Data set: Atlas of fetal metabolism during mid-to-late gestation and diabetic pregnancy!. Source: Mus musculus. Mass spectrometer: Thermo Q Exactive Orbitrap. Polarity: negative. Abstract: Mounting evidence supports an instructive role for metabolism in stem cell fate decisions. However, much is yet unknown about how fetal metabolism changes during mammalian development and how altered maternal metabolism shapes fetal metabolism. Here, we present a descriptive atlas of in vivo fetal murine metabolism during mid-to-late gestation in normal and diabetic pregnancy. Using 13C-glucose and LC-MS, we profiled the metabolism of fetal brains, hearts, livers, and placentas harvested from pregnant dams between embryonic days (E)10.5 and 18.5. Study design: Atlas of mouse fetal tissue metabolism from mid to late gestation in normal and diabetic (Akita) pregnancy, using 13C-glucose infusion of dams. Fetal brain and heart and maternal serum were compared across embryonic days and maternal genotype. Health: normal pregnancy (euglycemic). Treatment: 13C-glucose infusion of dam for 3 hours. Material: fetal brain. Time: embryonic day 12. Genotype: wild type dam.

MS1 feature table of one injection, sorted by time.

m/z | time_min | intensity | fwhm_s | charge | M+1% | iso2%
188.9020 | 18.28 | 3.0e4 | 13 | - | - | -
359.8899 | 18.28 | 3.0e4 | 23 | - | - | -
389.8754 | 18.28 | 2.9e4 | 23 | - | - | -
792.2386 | 18.28 | 2.7e4 | 13 | - | - | -
648.1141 | 18.28 | 2.6e4 | 20 | - | - | -
537.8294 | 18.28 | 2.3e4 | 20 | - | - | -
117.0540 | 18.28 | 2.0e4 | 538 | - | - | -
716.7849 | 18.28 | 1.9e4 | 17 | - | - | -
100.0000 | 18.33 | 2.6e5 | 30 | - | - | -
200.9558 | 18.33 | 2.2e5 | 34 | - | - | -
268.9232 | 18.33 | 2.1e5 | 20 | - | - | -
101.0108 | 18.33 | 2.1e5 | 34 | - | - | -
632.7883 | 18.33 | 2.1e5 | 27 | - | - | -
237.9309 | 18.33 | 1.7e5 | 24 | - | - | -
378.8841 | 18.33 | 1.7e5 | 24 | - | - | -
100.9739 | 18.33 | 1.6e5 | 27 | - | - | -
100.9875 | 18.33 | 1.5e5 | 24 | - | - | -
147.9611 | 18.33 | 1.2e5 | 27 | - | - | -
246.9412 | 18.33 | 1.2e5 | 27 | - | - | -
266.9280 | 18.33 | 1.2e5 | 51 | - | - | -
356.9023 | 18.33 | 1.2e5 | 20 | - | - | -
187.9538 | 18.33 | 1.1e5 | 27 | - | - | -
253.9259 | 18.33 | 9.2e4 | 20 | - | - | -
182.9544 | 18.33 | 8.7e4 | 85 | - | - | -
100.9579 | 18.33 | 8.4e4 | 44 | - | - | -
190.9534 | 18.33 | 6.1e4 | 20 | - | - | -
99.0411 | 18.33 | 6.1e4 | 30 | - | - | -
81.9894 | 18.33 | 5.8e4 | 30 | - | - | -
164.9765 | 18.33 | 5.6e4 | 20 | - | - | -
204.9691 | 18.33 | 5.5e4 | 27 | - | - | -
100.9897 | 18.33 | 5.1e4 | 34 | - | - | -
100.9769 | 18.33 | 4.8e4 | 27 | - | - | -
183.0235 | 18.33 | 4.7e4 | 24 | - | - | -
855.7215 | 18.33 | 4.7e4 | 23 | - | - | -
131.9662 | 18.33 | 4.4e4 | 20 | - | - | -
183.9824 | 18.33 | 3.2e4 | 17 | - | - | -
292.9076 | 18.33 | 3.0e4 | 44 | - | - | -
674.7940 | 18.33 | 3.0e4 | 17 | - | - | -
163.9925 | 18.33 | 2.8e4 | 24 | - | - | -
256.9255 | 18.33 | 2.6e4 | 20 | - | - | -
270.9414 | 18.33 | 2.6e4 | 13 | - | - | -
89.0412 | 18.33 | 2.2e4 | 99 | - | - | -
205.0055 | 18.33 | 2.2e4 | 17 | - | - | -
719.0925 | 18.33 | 2.2e4 | 20 | - | - | -
724.0821 | 18.33 | 2.1e4 | 20 | - | - | -
143.9898 | 18.33 | 2.0e4 | 17 | - | - | -
399.8817 | 18.33 | 2.0e4 | 23 | - | - | -
122.9802 | 18.39 | 2.2e5 | 20 | - | - | -
182.9872 | 18.39 | 1.6e5 | 37 | - | - | -
188.9084 | 18.39 | 1.2e5 | 20 | - | - | -
82.9731 | 18.39 | 1.0e5 | 41 | - | - | -
122.9696 | 18.39 | 8.4e4 | 27 | - | - | -
779.7262 | 18.39 | 6.4e4 | 14 | - | - | -
343.8947 | 18.39 | 6.4e4 | 27 | - | - | -
184.9924 | 18.39 | 4.7e4 | 30 | - | - | -
662.7696 | 18.39 | 4.6e4 | 34 | - | - | -
162.9807 | 18.39 | 4.5e4 | 24 | - | - | -
250.9386 | 18.39 | 4.4e4 | 20 | - | - | -
84.9891 | 18.39 | 4.0e4 | 40 | - | - | -
704.7631 | 18.39 | 3.8e4 | 23 | - | - | -
168.9714 | 18.39 | 3.8e4 | 27 | - | - | -
144.9535 | 18.39 | 3.5e4 | 65 | - | - | -
122.9545 | 18.39 | 3.4e4 | 20 | - | - | -
166.8975 | 18.39 | 3.2e4 | 27 | - | - | -
166.9619 | 18.39 | 3.0e4 | 20 | - | - | -
188.9736 | 18.39 | 2.8e4 | 13 | - | - | -
270.9776 | 18.39 | 2.7e4 | 14 | - | - | -
184.8921 | 18.39 | 2.1e4 | 143 | - | - | -
408.8531 | 18.45 | 2.4e5 | 17 | - | - | -
355.8713 | 18.45 | 2.0e5 | 17 | - | - | -
375.8673 | 18.45 | 1.8e5 | 14 | - | - | -
840.6959 | 18.45 | 1.3e5 | 14 | - | - | -
673.7621 | 18.45 | 1.1e5 | 14 | - | - | -
188.9645 | 18.45 | 9.2e4 | 20 | - | - | -
726.7442 | 18.45 | 8.8e4 | 11 | - | - | -
620.7802 | 18.45 | 8.6e4 | 14 | - | - | -
746.7437 | 18.45 | 7.7e4 | 20 | - | - | -
587.7941 | 18.45 | 7.2e4 | 14 | - | - | -
640.7757 | 18.45 | 6.9e4 | 11 | - | - | -
946.6593 | 18.45 | 6.6e4 | 14 | - | - | -
693.7584 | 18.45 | 6.3e4 | 17 | - | - | -
166.9781 | 18.45 | 5.7e4 | 20 | - | - | -
100.9886 | 18.45 | 5.1e4 | 17 | - | - | -
140.9937 | 18.45 | 5.1e4 | 30 | - | - | -
166.9309 | 18.45 | 4.7e4 | 30 | - | - | -
715.7512 | 18.45 | 3.8e4 | 30 | - | - | -
144.9921 | 18.45 | 3.8e4 | 34 | - | - | -
99.0047 | 18.45 | 2.9e4 | 51 | - | - | -
456.8323 | 18.51 | 1.8e5 | 14 | - | - | -
628.7674 | 18.51 | 1.7e5 | 14 | - | - | -
522.8033 | 18.51 | 1.7e5 | 14 | - | - | -
562.7955 | 18.51 | 7.9e4 | 17 | - | - | -
500.8218 | 18.51 | 7.0e4 | 14 | - | - | -
184.9862 | 18.51 | 3.4e4 | 217 | - | - | -
135.0434 | 18.51 | 1.7e4 | 14 | - | - | -
472.8060 | 18.56 | 1.2e5 | 14 | - | - | -
328.8864 | 18.56 | 6.1e4 | 14 | - | - | -
312.8738 | 18.56 | 5.8e4 | 17 | - | - | -
394.8580 | 18.56 | 5.2e4 | 14 | - | - | -
372.8761 | 18.56 | 4.9e4 | 17 | - | - | -
253.9050 | 18.56 | 4.2e4 | 17 | - | - | -
293.8974 | 18.56 | 3.4e4 | 14 | - | - | -
204.8782 | 18.56 | 3.1e4 | 23 | - | - | -
71.0123 | 18.56 | 1.9e4 | 27 | - | - | -
448.7876 | 18.62 | 2.5e5 | 17 | - | - | -
222.9224 | 18.62 | 1.7e5 | 41 | - | - | -
178.9325 | 18.62 | 1.6e5 | 31 | - | - | -
187.9328 | 18.62 | 1.3e5 | 31 | - | - | -
388.8503 | 18.62 | 8.0e4 | 17 | - | - | -
570.7248 | 18.62 | 7.3e4 | 14 | - | - | -
266.9126 | 18.62 | 6.4e4 | 24 | - | - | -
410.8322 | 18.62 | 5.8e4 | 13 | - | - | -
450.7853 | 18.62 | 5.5e4 | 14 | - | - | -
344.8605 | 18.62 | 4.3e4 | 14 | - | - | -
146.9850 | 18.62 | 3.3e4 | 37 | - | - | -
282.9018 | 18.62 | 3.2e4 | 17 | - | - | -
382.8163 | 18.68 | 2.5e5 | 24 | - | - | -
464.7613 | 18.68 | 2.1e5 | 20 | - | - | -
183.0279 | 18.68 | 8.7e4 | 65 | - | - | -
548.7439 | 18.68 | 8.0e4 | 14 | - | - | -
328.8478 | 18.68 | 7.9e4 | 20 | - | - | -
216.9293 | 18.68 | 7.3e4 | 41 | - | - | -
426.8059 | 18.68 | 7.3e4 | 20 | - | - | -
138.9572 | 18.68 | 7.1e4 | 34 | - | - | -
158.9485 | 18.68 | 6.8e4 | 37 | - | - | -
138.9836 | 18.68 | 5.8e4 | 20 | - | - | -
384.8145 | 18.68 | 5.8e4 | 17 | - | - | -
504.7537 | 18.68 | 5.2e4 | 14 | - | - | -
185.0263 | 18.68 | 2.6e4 | 251 | - | - | -
116.9913 | 18.73 | 2.3e5 | 17 | - | - | -
404.8240 | 18.73 | 1.7e5 | 27 | - | - | -
244.9305 | 18.73 | 1.2e5 | 37 | - | - | -
182.9551 | 18.73 | 8.4e4 | 103 | - | - | -
564.7172 | 18.73 | 8.3e4 | 24 | - | - | -
72.9847 | 18.73 | 7.0e4 | 20 | - | - | -
306.8662 | 18.73 | 5.5e4 | 27 | - | - | -
466.7591 | 18.73 | 5.2e4 | 24 | - | - | -
360.8343 | 18.73 | 4.6e4 | 24 | - | - | -
182.9960 | 18.73 | 4.3e4 | 75 | - | - | -
220.9730 | 18.73 | 4.0e4 | 27 | - | - | -
664.6722 | 18.73 | 3.6e4 | 30 | - | - | -
566.7157 | 18.73 | 3.2e4 | 17 | - | - | -
366.8681 | 18.73 | 3.2e4 | 27 | - | - | -
488.8059 | 18.73 | 3.1e4 | 14 | - | - | -
398.7900 | 18.79 | 2.2e5 | 31 | - | - | -
480.7354 | 18.79 | 1.9e5 | 31 | - | - | -
116.9235 | 18.79 | 1.8e5 | 34 | - | - | -
442.7798 | 18.79 | 1.6e5 | 27 | - | - | -
344.8217 | 18.79 | 1.3e5 | 27 | - | - | -
482.7334 | 18.79 | 8.0e4 | 27 | - | - | -
504.7800 | 18.79 | 7.6e4 | 24 | - | - | -
116.9411 | 18.79 | 7.5e4 | 38 | - | - | -
400.7879 | 18.79 | 7.4e4 | 27 | - | - | -
542.7351 | 18.79 | 5.6e4 | 27 | - | - | -
642.6910 | 18.79 | 5.1e4 | 34 | - | - | -
269.8791 | 18.79 | 4.8e4 | 27 | - | - | -
444.7777 | 18.79 | 4.5e4 | 27 | - | - | -
406.8219 | 18.79 | 4.1e4 | 20 | - | - | -
116.9677 | 18.79 | 3.9e4 | 24 | - | - | -
536.7006 | 18.79 | 2.9e4 | 41 | - | - | -
138.9236 | 18.79 | 2.9e4 | 31 | - | - | -
138.9821 | 18.79 | 2.9e4 | 41 | - | - | -
604.7355 | 18.79 | 2.8e4 | 34 | - | - | -
160.9760 | 18.79 | 2.5e4 | 27 | - | - | -
181.9457 | 18.79 | 2.3e4 | 13 | - | - | -
702.6278 | 18.79 | 2.1e4 | 48 | - | - | -
116.9734 | 18.85 | 2.2e5 | 20 | - | - | -
116.9546 | 18.85 | 2.0e5 | 24 | - | - | -
161.9558 | 18.85 | 1.6e5 | 34 | - | - | -
285.8529 | 18.85 | 1.6e5 | 24 | - | - | -
422.7959 | 18.85 | 1.5e5 | 27 | - | - | -
97.9822 | 18.85 | 1.5e5 | 38 | - | - | -
203.9068 | 18.85 | 1.3e5 | 24 | - | - | -
160.9249 | 18.85 | 1.3e5 | 27 | - | - | -
172.9156 | 18.85 | 1.1e5 | 96 | - | - | -
198.8724 | 18.85 | 9.8e4 | 27 | - | - | -
580.6916 | 18.85 | 9.6e4 | 34 | - | - | -
460.7517 | 18.85 | 8.7e4 | 24 | - | - | -
236.8193 | 18.85 | 8.2e4 | 27 | - | - | -
138.9215 | 18.85 | 7.9e4 | 41 | - | - | -
161.0019 | 18.85 | 7.8e4 | 34 | - | - | -
198.8938 | 18.85 | 7.4e4 | 17 | - | - | -
154.8931 | 18.85 | 7.2e4 | 30 | - | - | -
284.8844 | 18.85 | 7.2e4 | 27 | - | - | -
160.9416 | 18.85 | 6.8e4 | 41 | - | - | -
100.9630 | 18.85 | 6.4e4 | 38 | - | - | -
194.9064 | 18.85 | 5.9e4 | 31 | - | - | -
522.7516 | 18.85 | 5.9e4 | 24 | - | - | -
198.9370 | 18.85 | 5.7e4 | 31 | - | - | -
340.8118 | 18.85 | 5.6e4 | 24 | - | - | -
198.9780 | 18.85 | 5.5e4 | 30 | - | - | -
182.9089 | 18.85 | 5.4e4 | 24 | - | - | -
236.9027 | 18.85 | 5.0e4 | 31 | - | - | -
154.9649 | 18.85 | 4.8e4 | 27 | - | - | -
119.0000 | 18.85 | 4.8e4 | 30 | - | - | -
314.8497 | 18.85 | 4.7e4 | 72 | - | - | -
680.6469 | 18.85 | 4.4e4 | 48 | - | - | -
138.9591 | 18.85 | 4.4e4 | 31 | - | - | -
154.9366 | 18.85 | 4.2e4 | 31 | - | - | -
163.9352 | 18.85 | 4.1e4 | 37 | - | - | -
560.7074 | 18.85 | 4.0e4 | 42 | - | - | -
182.9018 | 18.85 | 4.0e4 | 34 | - | - | -
287.8510 | 18.85 | 4.0e4 | 14 | - | - | -
582.6893 | 18.85 | 4.0e4 | 41 | - | - | -
224.8821 | 18.85 | 3.9e4 | 27 | - | - | -
236.9576 | 18.85 | 3.9e4 | 21 | - | - | -
240.8945 | 18.85 | 3.7e4 | 24 | - | - | -
158.9101 | 18.85 | 3.6e4 | 24 | - | - | -
138.9898 | 18.85 | 3.3e4 | 27 | - | - | -
74.9724 | 18.85 | 3.3e4 | 34 | - | - | -
362.8585 | 18.85 | 3.2e4 | 24 | - | - | -
276.8938 | 18.85 | 3.2e4 | 27 | - | - | -
222.0195 | 18.85 | 2.9e4 | 58 | - | - | -
150.9454 | 18.85 | 2.3e4 | 55 | - | - | -
544.7339 | 18.85 | 2.2e4 | 38 | - | - | -
94.9687 | 18.85 | 2.0e4 | 209 | - | - | -
182.8651 | 18.85 | 2.0e4 | 24 | - | - | -
756.5577 | 18.85 | 1.8e4 | 41 | - | - | -
294.8243 | 18.90 | 2.6e5 | 24 | - | - | -
414.7639 | 18.90 | 2.3e5 | 27 | - | - | -
238.8965 | 18.90 | 2.3e5 | 27 | - | - | -
115.9739 | 18.90 | 2.2e5 | 30 | - | - | -
177.9298 | 18.90 | 2.1e5 | 30 | - | - | -
116.9250 | 18.90 | 2.0e5 | 24 | - | - | -
141.9719 | 18.90 | 1.9e5 | 34 | - | - | -
242.8938 | 18.90 | 1.8e5 | 27 | - | - | -
382.8422 | 18.90 | 1.6e5 | 27 | - | - | -
256.8687 | 18.90 | 1.6e5 | 24 | - | - | -
520.7534 | 18.90 | 1.6e5 | 30 | - | - | -
360.8603 | 18.90 | 1.3e5 | 24 | - | - | -
400.8138 | 18.90 | 1.2e5 | 24 | - | - | -
301.8267 | 18.90 | 1.1e5 | 24 | - | - | -
98.9470 | 18.90 | 9.1e4 | 27 | - | - | -
416.7618 | 18.90 | 9.1e4 | 21 | - | - | -
116.9635 | 18.90 | 8.6e4 | 30 | - | - | -
498.7076 | 18.90 | 8.1e4 | 27 | - | - | -
498.7719 | 18.90 | 7.9e4 | 21 | - | - | -
596.6653 | 18.90 | 7.4e4 | 55 | - | - | -
116.9523 | 18.90 | 7.0e4 | 31 | - | - | -
376.8084 | 18.90 | 6.4e4 | 27 | - | - | -
116.9479 | 18.90 | 6.3e4 | 34 | - | - | -
620.7093 | 18.90 | 6.0e4 | 48 | - | - | -
618.6463 | 18.90 | 5.6e4 | 38 | - | - | -
154.9073 | 18.90 | 5.1e4 | 21 | - | - | -
97.9634 | 18.90 | 5.1e4 | 34 | - | - | -
392.7825 | 18.90 | 5.1e4 | 24 | - | - | -
114.9786 | 18.90 | 4.7e4 | 31 | - | - | -
219.8808 | 18.90 | 4.5e4 | 24 | - | - | -
696.6205 | 18.90 | 4.4e4 | 48 | - | - | -
384.8402 | 18.90 | 4.3e4 | 20 | - | - | -
718.6025 | 18.90 | 4.2e4 | 34 | - | - | -
296.8224 | 18.90 | 4.0e4 | 24 | - | - | -
244.8919 | 18.90 | 3.8e4 | 21 | - | - | -
220.8971 | 18.90 | 3.7e4 | 27 | - | - | -
154.9202 | 18.90 | 3.5e4 | 24 | - | - | -
552.6747 | 18.90 | 3.4e4 | 24 | - | - | -
130.9736 | 18.90 | 3.3e4 | 38 | - | - | -
210.8804 | 18.90 | 3.3e4 | 24 | - | - | -
280.8487 | 18.90 | 3.2e4 | 24 | - | - | -
401.7821 | 18.90 | 3.0e4 | 28 | - | - | -
134.9239 | 18.90 | 2.9e4 | 41 | - | - | -
120.9602 | 18.90 | 2.8e4 | 27 | - | - | -
780.6029 | 18.90 | 2.7e4 | 41 | - | - | -
578.6850 | 18.90 | 2.5e4 | 38 | - | - | -
458.7538 | 18.96 | 2.5e5 | 27 | - | - | -
496.7092 | 18.96 | 2.3e5 | 27 | - | - | -
474.7274 | 18.96 | 1.8e5 | 27 | - | - | -
376.7695 | 18.96 | 1.8e5 | 27 | - | - | -
536.7273 | 18.96 | 1.6e5 | 27 | - | - | -
240.8561 | 18.96 | 1.4e5 | 24 | - | - | -
160.9692 | 18.96 | 1.2e5 | 27 | - | - | -
72.9747 | 18.96 | 1.2e5 | 24 | - | - | -
232.9039 | 18.96 | 1.1e5 | 38 | - | - | -
558.7092 | 18.96 | 1.1e5 | 45 | - | - | -
430.7376 | 18.96 | 1.1e5 | 27 | - | - | -
134.9685 | 18.96 | 1.0e5 | 41 | - | - | -
512.6828 | 18.96 | 1.0e5 | 52 | - | - | -
198.9331 | 18.96 | 9.7e4 | 27 | - | - | -
159.0049 | 18.96 | 9.2e4 | 41 | - | - | -
636.6836 | 18.96 | 9.1e4 | 21 | - | - | -
160.9547 | 18.96 | 8.5e4 | 34 | - | - | -
174.9225 | 18.96 | 8.4e4 | 30 | - | - | -
156.9379 | 18.96 | 8.4e4 | 93 | - | - | -
476.7256 | 18.96 | 8.3e4 | 28 | - | - | -
538.7254 | 18.96 | 7.7e4 | 27 | - | - | -
236.8722 | 18.96 | 7.2e4 | 17 | - | - | -
160.9535 | 18.96 | 7.0e4 | 38 | - | - | -
179.9091 | 18.96 | 7.0e4 | 24 | - | - | -
574.6832 | 18.96 | 6.6e4 | 52 | - | - | -
198.9115 | 18.96 | 6.6e4 | 30 | - | - | -
72.9603 | 18.96 | 6.0e4 | 27 | - | - | -
202.9000 | 18.96 | 5.8e4 | 27 | - | - | -
220.9204 | 18.96 | 5.5e4 | 27 | - | - | -
598.6631 | 18.96 | 5.3e4 | 42 | - | - | -
72.9620 | 18.96 | 5.0e4 | 41 | - | - | -
432.7357 | 18.96 | 4.9e4 | 21 | - | - | -
674.6388 | 18.96 | 4.7e4 | 55 | - | - | -
72.9703 | 18.96 | 4.7e4 | 31 | - | - | -
176.9373 | 18.96 | 4.6e4 | 41 | - | - | -
514.6809 | 18.96 | 4.5e4 | 55 | - | - | -
115.0150 | 18.96 | 4.4e4 | 31 | - | - | -
598.7273 | 18.96 | 4.2e4 | 28 | - | - | -
362.7939 | 18.96 | 3.8e4 | 27 | - | - | -
238.8838 | 18.96 | 3.6e4 | 28 | - | - | -
440.7681 | 18.96 | 3.6e4 | 24 | - | - | -
139.9916 | 18.96 | 3.3e4 | 34 | - | - | -
634.6203 | 18.96 | 3.2e4 | 48 | - | - | -
636.6187 | 18.96 | 3.2e4 | 28 | - | - | -
340.8285 | 18.96 | 3.2e4 | 35 | - | - | -
622.7073 | 18.96 | 3.2e4 | 24 | - | - | -
95.9942 | 18.96 | 3.1e4 | 34 | - | - | -
160.9569 | 18.96 | 3.1e4 | 24 | - | - | -
118.9700 | 18.96 | 2.9e4 | 38 | - | - | -
357.7928 | 18.96 | 2.7e4 | 28 | - | - | -
734.5762 | 18.96 | 2.7e4 | 48 | - | - | -
240.8623 | 18.96 | 2.6e4 | 14 | - | - | -
385.8084 | 18.96 | 2.6e4 | 21 | - | - | -
620.6450 | 18.96 | 2.6e4 | 31 | - | - | -
720.6649 | 18.96 | 2.5e4 | 35 | - | - | -
196.9608 | 18.96 | 2.3e4 | 17 | - | - | -
202.9061 | 18.96 | 2.1e4 | 21 | - | - | -
796.5774 | 18.96 | 1.8e4 | 48 | - | - | -
658.6654 | 19.02 | 6.5e4 | 48 | - | - | -
159.9637 | 19.02 | 6.4e4 | 34 | - | - | -
160.8940 | 19.02 | 6.1e4 | 38 | - | - | -
198.8948 | 19.02 | 6.0e4 | 24 | - | - | -
196.9245 | 19.02 | 5.0e4 | 30 | - | - | -
198.8299 | 19.02 | 4.6e4 | 30 | - | - | -
638.6810 | 19.02 | 4.5e4 | 24 | - | - | -
141.9531 | 19.02 | 4.2e4 | 31 | - | - | -
576.6808 | 19.02 | 4.0e4 | 48 | - | - | -
612.6386 | 19.02 | 3.6e4 | 55 | - | - | -
236.7644 | 19.02 | 3.6e4 | 27 | - | - | -
154.8629 | 19.02 | 3.5e4 | 27 | - | - | -
509.7301 | 19.02 | 2.9e4 | 38 | - | - | -
517.7171 | 19.02 | 2.8e4 | 52 | - | - | -
758.6205 | 19.02 | 2.8e4 | 52 | - | - | -
184.9509 | 19.02 | 2.8e4 | 31 | - | - | -
508.7309 | 19.02 | 2.7e4 | 48 | - | - | -
620.6767 | 19.02 | 2.6e4 | 21 | - | - | -
650.5940 | 19.02 | 2.4e4 | 45 | - | - | -
682.6457 | 19.02 | 2.3e4 | 48 | - | - | -
118.9417 | 19.02 | 2.2e4 | 38 | - | - | -
856.5120 | 19.02 | 2.2e4 | 42 | - | - | -
614.6370 | 19.02 | 2.1e4 | 52 | - | - | -
190.8903 | 19.02 | 2.1e4 | 20 | - | - | -
678.6402 | 19.02 | 2.0e4 | 35 | - | - | -
220.9273 | 19.02 | 1.8e4 | 58 | - | - | -
519.7215 | 19.02 | 1.8e4 | 28 | - | - | -
720.6009 | 19.02 | 1.6e4 | 48 | - | - | -
736.5747 | 19.02 | 1.5e4 | 48 | - | - | -
116.9538 | 19.07 | 1.8e5 | 41 | - | - | -
194.9477 | 19.07 | 9.9e4 | 72 | - | - | -
116.9751 | 19.07 | 7.7e4 | 35 | - | - | -
202.9165 | 19.07 | 7.2e4 | 58 | - | - | -
150.9578 | 19.07 | 6.1e4 | 69 | - | - | -
266.0095 | 19.07 | 6.0e4 | 86 | - | - | -
116.9396 | 19.07 | 5.3e4 | 41 | - | - | -
834.5317 | 19.07 | 2.2e4 | 45 | - | - | -
742.6465 | 19.07 | 1.9e4 | 45 | - | - | -
820.5565 | 19.07 | 1.7e4 | 28 | - | - | -
116.9721 | 19.13 | 2.5e5 | 28 | - | - | -
116.9450 | 19.13 | 1.7e5 | 14 | - | - | -
160.9717 | 19.13 | 8.1e4 | 38 | - | - | -
72.9750 | 19.13 | 7.8e4 | 31 | - | - | -
116.9497 | 19.13 | 6.4e4 | 31 | - | - | -
116.9663 | 19.13 | 5.9e4 | 51 | - | - | -
160.9272 | 19.13 | 5.4e4 | 38 | - | - | -
676.6368 | 19.13 | 3.0e4 | 55 | - | - | -
160.9338 | 19.13 | 2.5e4 | 24 | - | - | -
72.9637 | 19.13 | 2.4e4 | 34 | - | - | -
567.6950 | 19.19 | 1.9e4 | 52 | - | - | -
516.7179 | 19.19 | 1.9e4 | 34 | - | - | -
160.9624 | 19.25 | 1.7e4 | 28 | - | - | -
182.9795 | 19.36 | 2.5e4 | 48 | - | - | -
125.9582 | 19.36 | 1.8e4 | 48 | - | - | -
184.9509 | 19.42 | 2.6e4 | 34 | - | - | -
498.7365 | 19.48 | 1.4e4 | 45 | - | - | -
182.9903 | 19.53 | 9.1e4 | 45 | - | - | -
116.9458 | 19.53 | 6.5e4 | 21 | - | - | -
396.7944 | 19.53 | 1.9e4 | 45 | - | - | -
183.0280 | 19.59 | 7.1e4 | 65 | - | - | -
178.9018 | 19.59 | 1.3e4 | 205 | - | - | -
496.7522 | 19.59 | 1.3e4 | 41 | - | - | -
105.9343 | 19.65 | 3.2e4 | 23 | - | - | -
103.9974 | 19.65 | 1.4e4 | 208 | - | - | -
370.8034 | 19.70 | 2.1e4 | 34 | - | - | -
95.0036 | 19.70 | 1.6e4 | 55 | - | - | -
272.8366 | 19.70 | 1.3e4 | 34 | - | - | -
266.8918 | 19.76 | 1.9e4 | 34 | - | - | -
336.8077 | 19.76 | 1.7e4 | 38 | - | - | -
470.7590 | 19.76 | 1.6e4 | 34 | - | - | -
403.9212 | 19.76 | 1.4e4 | 17 | - | - | -
120.9707 | 19.82 | 1.8e5 | 485 | - | - | -
380.8208 | 19.82 | 2.1e4 | 41 | - | - | -
294.8504 | 19.82 | 2.0e4 | 38 | - | - | -
392.7729 | 19.82 | 1.5e4 | 21 | - | - | -
365.9650 | 19.82 | 1.5e4 | 52 | - | - | -
190.8904 | 19.82 | 1.3e4 | 34 | - | - | -
482.7603 | 19.82 | 1.3e4 | 17 | - | - | -
